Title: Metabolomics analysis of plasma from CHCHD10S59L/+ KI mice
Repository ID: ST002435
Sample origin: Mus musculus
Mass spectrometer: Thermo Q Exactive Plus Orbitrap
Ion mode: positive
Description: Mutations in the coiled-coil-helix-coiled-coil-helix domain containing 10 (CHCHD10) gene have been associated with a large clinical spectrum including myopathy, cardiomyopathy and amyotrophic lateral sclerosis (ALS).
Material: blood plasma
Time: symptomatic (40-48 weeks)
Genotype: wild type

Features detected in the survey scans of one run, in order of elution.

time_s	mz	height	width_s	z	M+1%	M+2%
418	125.000	1.6e6	2	-	-	-
418	805.982	2.5e5	3	-	-	-
418	841.655	3.7e5	4	1	80	-
418	807.179	3.0e5	3	1	56	-
418	842.514	4.7e5	4	1	71	-
419	118.087	2.0e6	7	-	-	-
419	828.554	1.8e6	3	1	51	49
419	840.648	5.1e5	6	-	-	-
419	826.634	4.6e5	3	-	-	-
419	106.087	1.6e6	3	-	-	-
419	492.250	3.6e5	3	1	30	-
419	98.985	1.5e6	1	-	-	-
419	834.545	4.7e5	3	1	45	-
419	831.561	3.6e5	4	-	-	-
419	160.061	2.8e5	5	-	-	-
419	827.638	2.5e5	3	1	77	-
420	88.076	9.4e5	3	-	-	-
420	794.571	7.9e5	4	1	50	-
420	125.000	1.8e6	1	-	-	-
420	86.061	6.0e5	21	-	-	-
420	824.535	4.5e5	3	-	-	-
420	158.118	3.5e5	17	-	-	-
421	122.097	1.6e6	6	-	-	-
421	827.601	2.9e5	5	-	-	-
421	136.112	2.8e5	12	-	-	-
421	144.066	1.6e6	6	-	-	-
421	98.985	1.5e6	4	-	-	-
421	792.556	9.0e5	3	1	61	-
421	783.149	3.6e5	3	1	62	-
421	58.066	2.6e5	3	-	-	-
421	822.567	3.6e5	2	1	45	-
421	824.582	3.0e5	3	-	-	-
422	125.000	1.8e6	2	-	-	-
422	114.055	3.0e5	53	-	-	-
422	158.154	2.9e5	4	-	-	-
422	237.087	5.4e5	6	-	-	-
422	150.059	5.4e5	3	-	-	-
422	851.577	1.8e6	4	1	54	-
422	766.578	7.3e5	3	-	-	-
422	826.599	5.3e5	3	-	-	-
422	801.657	2.7e5	2	-	-	-
423	802.539	4.2e5	4	1	53	-
423	122.097	1.5e6	4	-	-	-
423	83.061	1.1e6	9	-	-	-
423	173.092	4.0e5	6	-	-	-
423	132.102	1.8e6	18	-	-	-
423	125.000	1.4e6	2	-	-	-
423	88.076	1.0e6	1	-	-	-
423	768.557	1.0e6	3	1	56	-
423	778.541	9.5e5	3	1	46	-
423	817.650	7.8e5	4	1	33	-
423	853.591	3.2e5	4	-	-	-
423	106.087	1.8e6	6	1	5	-
423	742.578	1.4e6	3	1	57	-
423	767.581	3.6e5	3	-	-	-
423	836.558	3.0e5	2	-	-	-
424	838.575	1.2e6	2	1	62	33
424	832.572	7.2e5	4	1	59	-
424	61.041	5.2e5	1	-	-	-
424	404.797	2.4e5	3	-	-	-
424	170.118	5.9e5	3	-	-	-
424	827.568	1.1e6	5	1	37	-
425	263.097	7.6e5	3	1	22	-
425	147.085	6.0e5	20	-	-	-
425	798.566	6.2e5	4	-	-	-
425	74.061	4.9e5	23	-	-	-
425	787.169	2.8e5	1	-	-	-
426	149.101	1.0e6	193	-	-	-
426	83.061	1.3e6	4	-	-	-
426	799.570	3.7e5	3	-	-	-
427	144.066	1.7e6	5	-	-	-
427	786.033	5.5e5	2	1	41	-
427	58.065	3.5e5	3	-	-	-
427	770.609	1.2e6	3	-	-	-
427	787.194	5.7e5	3	1	48	-
427	136.022	3.5e5	6	-	-	-
427	848.584	2.8e5	2	-	-	-
427	114.092	6.1e5	33	-	-	-
427	774.638	3.1e5	3	-	-	-
427	217.108	2.5e5	6	-	-	-
427	158.099	2.5e5	2	-	-	-
427	117.074	2.4e5	6	-	-	-
428	771.612	7.0e5	4	-	-	-
428	814.561	3.6e5	3	-	-	-
428	820.525	1.8e6	2	1	52	-
428	155.107	3.4e5	12	-	-	-
428	805.558	3.0e5	2	-	-	-
428	327.009	2.5e5	6	-	-	-
428	144.066	1.6e6	2	1	12	-
429	810.545	9.5e5	3	1	71	78
429	794.511	9.0e5	3	1	53	-
429	240.233	7.2e5	3	-	-	-
429	381.253	6.9e5	2	-	-	-
429	60.045	3.8e5	8	-	-	-
429	794.569	2.5e5	2	-	-	-
430	166.063	3.7e5	5	-	-	-
430	177.096	3.1e5	9	-	-	-
430	134.082	2.1e6	6	-	-	-
430	144.066	1.7e6	21	-	-	-
430	83.061	8.9e5	5	-	-	-
